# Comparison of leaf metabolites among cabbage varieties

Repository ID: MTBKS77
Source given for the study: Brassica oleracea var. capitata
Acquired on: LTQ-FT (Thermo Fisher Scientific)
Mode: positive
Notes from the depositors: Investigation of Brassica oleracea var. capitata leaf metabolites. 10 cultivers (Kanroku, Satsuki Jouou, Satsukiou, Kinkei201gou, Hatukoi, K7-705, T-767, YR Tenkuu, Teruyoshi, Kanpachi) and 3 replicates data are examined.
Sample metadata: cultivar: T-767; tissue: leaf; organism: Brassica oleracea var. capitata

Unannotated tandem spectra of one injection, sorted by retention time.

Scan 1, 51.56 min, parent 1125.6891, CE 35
864.573=1.4
865.615=1.2
899.619=2.1
995.627=7.2
996.648=6.1
1038.942=3.1
1039.717=2.8
1063.767=1.4
1066.600=100.0
1067.606=94.4
1096.583=2.5
1097.661=3.8
1106.616=22.7
1107.654=25.5

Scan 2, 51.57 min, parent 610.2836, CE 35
195.123=14.1
236.194=8.8
365.236=11.0
366.191=5.3
368.223=10.6
397.283=100.0
398.278=23.2
436.136=11.8
437.169=3.0
448.204=97.2
449.244=23.9
577.285=23.5
578.333=8.9
592.288=3.6

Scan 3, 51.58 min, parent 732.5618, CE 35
552.407=10.0
570.383=100.0
714.413=2.2

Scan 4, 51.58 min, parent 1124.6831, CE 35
863.549=1.4
864.610=2.0
994.564=5.3
995.573=6.4
1037.856=2.3
1038.652=2.5
1062.786=1.6
1065.623=62.7
1066.601=100.0
1067.703=2.0
1095.695=1.9
1096.694=3.4
1105.670=13.7
1106.626=25.4

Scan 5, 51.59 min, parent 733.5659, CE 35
282.305=5.6
455.517=8.8
473.384=3.6
553.368=17.2
570.178=10.7
570.838=3.1
571.498=100.0
578.256=3.6
612.085=14.3
635.237=4.5
653.127=6.1
661.673=3.5
715.566=3.4
716.445=4.3

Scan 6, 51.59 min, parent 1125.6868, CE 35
864.590=1.2
865.597=1.4
899.557=1.2
900.551=1.2
995.563=6.1
996.595=6.0
1038.658=2.4
1039.607=3.2
1066.592=100.0
1067.633=81.1
1096.762=2.8
1097.768=3.1
1106.667=21.2
1107.672=21.8

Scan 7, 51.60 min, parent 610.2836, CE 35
195.087=16.3
236.134=7.2
365.225=13.0
366.231=5.6
368.183=12.2
397.231=100.0
398.249=32.5
436.118=15.7
437.209=3.8
448.195=98.1
449.307=28.0
577.265=21.9
578.390=12.0
592.242=4.2

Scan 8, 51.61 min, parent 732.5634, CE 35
552.513=8.4
570.427=100.0
714.465=1.9

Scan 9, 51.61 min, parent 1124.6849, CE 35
863.523=1.5
864.491=2.4
899.559=1.5
994.689=4.1
995.617=7.8
1037.727=2.3
1038.667=3.9
1062.668=1.9
1065.787=71.3
1066.698=100.0
1095.517=2.5
1096.588=4.5
1105.627=15.5
1106.602=27.2

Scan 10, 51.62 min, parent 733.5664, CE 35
349.089=3.3
405.351=3.0
427.424=4.4
476.195=3.6
533.350=2.5
553.535=4.6
570.807=25.9
571.477=100.0
601.332=2.7
611.950=2.7
621.834=4.9
658.427=3.3
711.438=6.0
715.335=9.2

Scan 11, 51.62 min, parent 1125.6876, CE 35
864.557=2.3
950.772=1.5
995.676=7.0
996.733=6.1
1038.762=3.2
1039.791=3.2
1062.735=1.8
1066.090=14.5
1066.718=91.7
1067.648=100.0
1096.598=3.1
1097.652=4.4
1106.597=25.4
1107.696=27.2

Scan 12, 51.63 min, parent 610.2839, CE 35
195.104=15.8
236.204=7.6
365.254=12.2
366.248=4.4
368.183=10.3
397.244=97.6
398.234=24.6
436.149=15.1
437.176=2.8
448.271=100.0
449.282=23.3
577.284=21.6
578.289=8.1
592.273=3.6

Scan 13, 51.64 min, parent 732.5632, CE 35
534.489=2.0
552.495=5.6
570.407=100.0
714.313=2.1

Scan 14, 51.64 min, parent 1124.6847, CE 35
864.553=2.0
899.678=1.3
949.515=1.6
994.601=2.9
995.602=8.3
1022.802=1.3
1038.640=4.5
1062.471=1.6
1065.940=33.5
1066.686=100.0
1067.641=2.3
1096.681=4.6
1105.651=3.6
1106.617=31.3

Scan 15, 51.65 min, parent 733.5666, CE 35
283.086=2.1
404.138=2.4
453.449=3.4
491.324=3.5
522.364=2.0
553.503=10.4
570.438=24.3
571.390=100.0
620.616=5.2
622.456=3.3
634.983=2.6
674.565=2.0
684.602=3.6
715.588=7.0

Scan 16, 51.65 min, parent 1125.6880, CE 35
865.621=1.1
900.698=1.3
995.822=4.7
996.673=5.7
1038.814=1.6
1039.696=3.5
1066.588=42.7
1067.614=100.0
1068.485=2.5
1096.852=2.0
1097.726=3.7
1106.074=1.6
1106.830=9.6
1107.675=28.3

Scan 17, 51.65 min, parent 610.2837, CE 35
195.105=13.6
236.170=8.3
365.205=11.1
366.197=4.7
368.162=9.9
397.279=93.9
398.267=25.5
436.128=15.4
437.182=3.3
448.234=100.0
449.237=25.7
577.269=21.7
578.289=8.1
592.264=3.8

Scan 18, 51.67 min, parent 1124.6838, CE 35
863.463=2.4
864.510=1.7
949.691=1.6
994.594=5.4
995.743=7.2
1037.695=3.1
1038.715=3.1
1065.704=68.2
1066.651=100.0
1067.537=1.5
1095.644=2.1
1096.703=3.6
1105.678=16.0
1106.664=24.9

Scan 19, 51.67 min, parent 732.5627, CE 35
534.199=1.3
552.524=13.0
570.410=100.0
611.189=1.2
714.536=2.9

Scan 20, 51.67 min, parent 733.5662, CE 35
492.515=4.0
535.372=8.7
541.515=3.7
553.291=13.2
570.567=41.2
571.393=100.0
593.253=8.8
612.314=3.6
622.468=4.7
647.463=4.8
669.293=5.9
687.695=5.3
689.535=3.1
715.395=6.0

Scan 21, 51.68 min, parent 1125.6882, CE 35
864.564=2.6
865.553=1.6
995.620=4.7
996.626=7.0
1038.570=2.2
1039.687=4.5
1066.130=18.5
1066.842=63.8
1067.691=100.0
1068.599=1.7
1096.638=2.0
1097.615=3.5
1106.635=13.9
1107.630=29.6

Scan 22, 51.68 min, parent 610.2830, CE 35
195.165=14.6
236.102=5.5
365.176=9.4
366.284=6.8
368.167=11.2
397.253=92.9
398.352=42.7
436.229=12.2
437.140=4.2
448.172=100.0
449.288=43.2
577.301=23.2
578.348=14.2
592.244=4.9

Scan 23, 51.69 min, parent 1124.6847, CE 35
863.525=2.8
864.498=2.4
899.583=2.4
994.540=6.4
995.556=7.3
1037.722=2.9
1038.731=4.3
1065.680=86.2
1066.648=100.0
1067.624=2.2
1095.637=3.3
1096.765=3.9
1105.626=18.5
1106.615=25.6

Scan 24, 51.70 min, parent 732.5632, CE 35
534.236=1.4
552.503=11.8
570.364=100.0
714.561=3.2

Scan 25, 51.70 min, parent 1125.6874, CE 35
864.428=1.9
865.547=1.7
900.650=1.7
995.641=4.4
996.624=5.5
1038.661=2.0
1039.632=3.2
1063.759=1.7
1066.580=59.5
1067.628=100.0
1096.676=1.8
1097.677=3.5
1106.607=12.4
1107.679=27.5

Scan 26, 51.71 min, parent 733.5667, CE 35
381.259=3.6
535.558=1.9
552.651=3.8
553.620=3.4
570.383=15.5
571.408=100.0
572.116=2.0
575.279=3.3
605.319=2.5
612.674=2.9
645.431=3.9
671.631=3.2
715.496=6.4
716.113=3.7

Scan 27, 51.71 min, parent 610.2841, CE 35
195.104=15.6
236.191=6.7
365.247=10.4
366.269=5.0
368.254=10.4
397.224=92.3
398.213=24.9
436.203=14.4
448.224=100.0
449.223=27.8
577.330=20.8
578.287=9.8
591.229=2.8
592.219=3.9

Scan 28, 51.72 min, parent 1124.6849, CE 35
863.475=2.1
898.557=1.5
899.613=1.4
994.577=6.4
995.684=7.0
1037.619=3.3
1038.630=4.1
1062.678=1.9
1065.701=81.0
1066.639=100.0
1095.581=2.7
1096.680=3.1
1105.652=18.6
1106.667=22.9

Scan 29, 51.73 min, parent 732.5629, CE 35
552.633=10.6
570.422=100.0
611.116=1.8
714.398=2.4

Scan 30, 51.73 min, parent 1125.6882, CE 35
865.656=1.7
995.055=2.7
995.867=7.5
996.715=6.2
1038.742=4.0
1039.631=3.7
1066.022=12.5
1066.729=88.8
1067.636=100.0
1068.663=1.8
1096.734=2.1
1097.745=4.2
1106.614=22.3
1107.630=25.2

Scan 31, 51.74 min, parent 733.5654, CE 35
451.414=4.6
454.399=4.3
521.285=5.0
552.362=3.4
553.390=7.8
569.150=3.6
569.827=3.2
570.646=37.4
571.532=100.0
621.291=6.3
623.406=6.0
697.537=5.5
715.546=15.0
716.170=4.4

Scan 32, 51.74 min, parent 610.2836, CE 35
195.066=14.3
236.239=8.0
365.247=10.9
366.215=4.9
368.245=9.1
397.284=93.4
398.247=25.8
436.173=11.3
437.180=3.1
448.248=100.0
449.239=27.3
577.258=19.6
578.309=8.7
592.240=3.9

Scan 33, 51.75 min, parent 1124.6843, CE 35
863.583=3.3
864.612=2.2
898.528=2.2
899.611=1.4
994.645=7.2
995.683=6.4
1037.696=2.3
1038.758=3.1
1065.673=100.0
1066.628=95.8
1095.648=4.3
1096.684=3.2
1105.675=22.8
1106.636=22.5

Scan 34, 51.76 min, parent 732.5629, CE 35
451.443=1.2
504.583=1.4
506.743=1.1
534.103=1.4
552.558=10.7
570.459=100.0
714.430=3.6
715.425=2.1

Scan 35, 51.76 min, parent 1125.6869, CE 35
864.540=2.3
865.503=1.5
995.517=6.3
996.705=6.9
1038.577=2.7
1039.642=4.0
1063.736=2.4
1066.070=18.1
1066.784=82.9
1067.686=100.0
1096.703=2.3
1097.766=5.1
1106.645=18.1
1107.674=29.4

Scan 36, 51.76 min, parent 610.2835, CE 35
174.182=2.7
195.091=13.9
236.191=6.3
365.235=11.6
366.230=4.6
368.280=9.0
397.250=91.2
398.313=23.4
436.179=13.6
448.198=100.0
449.226=22.6
577.285=20.2
578.405=7.5
592.266=4.1

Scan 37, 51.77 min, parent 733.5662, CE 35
433.828=4.2
481.248=4.5
509.361=4.5
521.143=9.2
550.494=4.0
553.527=20.0
570.167=26.7
571.404=100.0
584.372=5.5
612.327=5.6
623.342=6.0
645.260=6.1
687.490=7.2
715.555=9.4

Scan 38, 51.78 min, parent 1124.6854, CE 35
863.565=2.1
898.586=1.6
899.421=1.8
994.563=5.1
995.620=6.0
1037.607=2.5
1038.705=4.7
1065.651=72.6
1066.613=100.0
1067.724=2.3
1095.702=3.2
1096.733=4.3
1105.638=15.0
1106.654=23.9

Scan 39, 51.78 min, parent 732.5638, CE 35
479.350=1.3
534.405=3.1
552.497=11.1
558.422=1.2
570.349=100.0
571.016=1.2
612.489=1.6
686.325=1.1
690.905=1.3
715.075=2.6
715.816=1.6

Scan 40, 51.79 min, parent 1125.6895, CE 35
864.541=2.5
899.568=2.2
995.613=7.8
996.649=5.6
1038.629=3.4
1039.635=4.0
1062.665=1.5
1066.082=26.4
1066.693=100.0
1067.643=96.4
1096.629=3.8
1097.691=3.9
1106.627=27.3
1107.604=26.9

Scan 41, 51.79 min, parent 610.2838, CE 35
195.095=13.7
236.195=7.2
365.225=11.8
366.244=4.3
368.176=9.8
397.242=93.2
398.208=25.9
434.182=3.5
436.160=12.6
448.234=100.0
449.230=25.3
577.273=21.9
578.328=8.4
592.261=3.5

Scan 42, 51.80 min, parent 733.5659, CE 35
435.379=8.2
515.714=9.2
521.082=10.0
552.685=10.7
570.894=57.7
571.522=100.0
575.567=7.6
604.320=7.5
612.120=10.7
613.182=10.8
624.613=7.8
645.331=10.7
659.508=13.9
715.502=19.1

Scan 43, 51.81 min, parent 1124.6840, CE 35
863.531=2.6
864.555=1.9
994.582=7.2
995.630=6.2
1037.666=4.7
1038.662=3.8
1062.778=1.9
1065.617=99.0
1066.615=100.0
1067.526=2.3
1095.661=4.3
1096.636=3.4
1105.642=22.8
1106.654=25.1

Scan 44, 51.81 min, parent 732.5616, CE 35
281.753=1.4
293.336=1.2
453.185=1.4
516.620=1.1
535.315=1.5
552.529=6.5
570.478=100.0
602.279=1.1
611.109=4.2
658.281=1.8
671.481=1.1
696.588=1.5
714.435=5.5
715.364=3.3

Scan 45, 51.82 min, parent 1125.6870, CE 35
864.564=2.6
865.543=1.5
899.573=1.2
995.598=8.7
996.659=5.3
1038.617=3.3
1039.618=3.0
1063.754=1.3
1066.576=100.0
1067.599=83.2
1096.528=3.4
1097.705=2.9
1106.641=23.8
1107.692=20.8

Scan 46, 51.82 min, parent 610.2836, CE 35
195.109=14.8
236.134=6.9
365.303=11.8
366.341=4.5
368.228=11.3
397.239=94.7
398.253=23.7
436.153=15.4
437.231=3.2
448.210=100.0
449.200=25.4
577.284=23.4
578.324=7.8
592.237=3.7

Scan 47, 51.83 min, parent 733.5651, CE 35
416.104=8.6
453.365=7.9
456.992=8.7
521.490=13.3
553.486=26.6
570.381=31.4
571.348=100.0
571.993=7.7
577.462=11.3
609.032=8.7
611.927=9.8
621.533=14.1
645.244=7.6
715.173=19.4

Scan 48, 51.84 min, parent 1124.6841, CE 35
863.488=1.5
864.508=1.9
994.562=3.2
995.667=7.6
1037.597=1.8
1038.629=3.6
1062.627=1.3
1065.674=35.2
1066.646=100.0
1067.564=1.7
1095.717=1.3
1096.681=3.5
1105.869=10.9
1106.781=23.5

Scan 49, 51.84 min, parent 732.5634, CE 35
451.134=1.3
476.546=1.6
500.418=1.5
552.560=8.2
570.326=100.0
571.029=1.1
591.542=1.3
611.613=1.2
622.408=2.2
645.603=1.1
658.770=1.2
686.706=2.0
714.502=5.0
715.197=3.8

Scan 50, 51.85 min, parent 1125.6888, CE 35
864.474=2.1
865.482=1.8
995.649=7.8
996.675=4.0
1038.594=4.2
1039.614=3.4
1062.741=1.7
1065.820=10.0
1066.632=100.0
1067.614=80.3
1096.652=4.2
1097.739=3.1
1106.611=26.1
1107.678=23.7

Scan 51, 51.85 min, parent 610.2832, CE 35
195.116=15.6
236.154=5.7
365.243=13.3
366.326=4.9
368.189=11.6
397.267=95.1
398.267=26.2
436.180=16.5
437.296=3.0
448.201=100.0
449.230=24.5
577.301=23.1
578.255=10.0
592.327=3.4

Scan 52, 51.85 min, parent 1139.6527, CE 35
914.399=1.0
1010.506=4.6
1053.550=3.0
1081.561=100.0
1082.550=1.2
1111.704=2.3
1121.626=39.2

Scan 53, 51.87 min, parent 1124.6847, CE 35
863.598=2.4
864.485=2.0
994.639=7.5
995.603=7.9
1037.715=2.7
1038.677=3.5
1062.806=2.0
1065.648=97.3
1066.654=100.0
1067.553=2.2
1095.670=3.5
1096.666=3.6
1105.688=23.2
1106.643=25.6

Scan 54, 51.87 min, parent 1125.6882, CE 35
864.473=2.4
865.571=1.6
899.605=1.8
995.618=7.3
996.641=6.3
1038.710=3.8
1039.660=3.0
1066.154=22.5
1066.867=100.0
1067.718=70.8
1096.531=3.2
1097.757=3.2
1106.584=23.1
1107.622=22.8

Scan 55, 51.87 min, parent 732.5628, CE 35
226.937=2.4
335.889=2.4
425.355=1.9
450.755=5.0
453.362=1.9
516.435=3.5
552.374=9.6
570.392=100.0
601.733=3.3
649.922=1.9
707.450=2.9
714.465=7.2
715.262=3.5
723.124=2.6

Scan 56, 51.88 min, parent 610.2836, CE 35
195.059=13.9
236.225=7.0
365.255=10.5
366.318=3.6
368.248=9.1
397.221=93.8
398.251=22.9
434.144=2.7
436.115=14.8
448.235=100.0
449.223=25.8
577.278=20.4
578.323=7.8
592.213=3.8

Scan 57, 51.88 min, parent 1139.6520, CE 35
879.546=1.0
1010.574=3.7
1053.533=3.1
1081.562=100.0
1082.541=2.5
1111.758=2.7
1121.612=39.1
1122.451=1.2

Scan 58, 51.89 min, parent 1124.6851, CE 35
863.453=3.1
864.614=1.9
898.608=1.7
899.564=2.1
994.625=7.1
995.627=7.3
1037.661=4.1
1038.626=3.8
1065.637=100.0
1066.597=97.6
1095.574=3.5
1096.753=2.6
1105.680=23.7
1106.642=24.6

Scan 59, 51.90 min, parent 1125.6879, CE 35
865.432=1.9
900.615=1.6
995.580=4.5
996.604=7.9
1038.788=2.6
1039.704=3.0
1063.728=1.6
1066.038=9.6
1066.801=45.1
1067.644=100.0
1068.629=2.1
1097.617=4.1
1106.823=8.8
1107.746=29.4

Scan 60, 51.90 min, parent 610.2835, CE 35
195.094=14.4
236.193=7.2
365.194=12.9
366.285=5.2
368.243=10.4
397.272=99.6
398.290=22.2
436.123=15.9
437.159=3.3
448.247=100.0
449.311=21.9
577.277=22.8
578.293=8.2
592.209=3.1
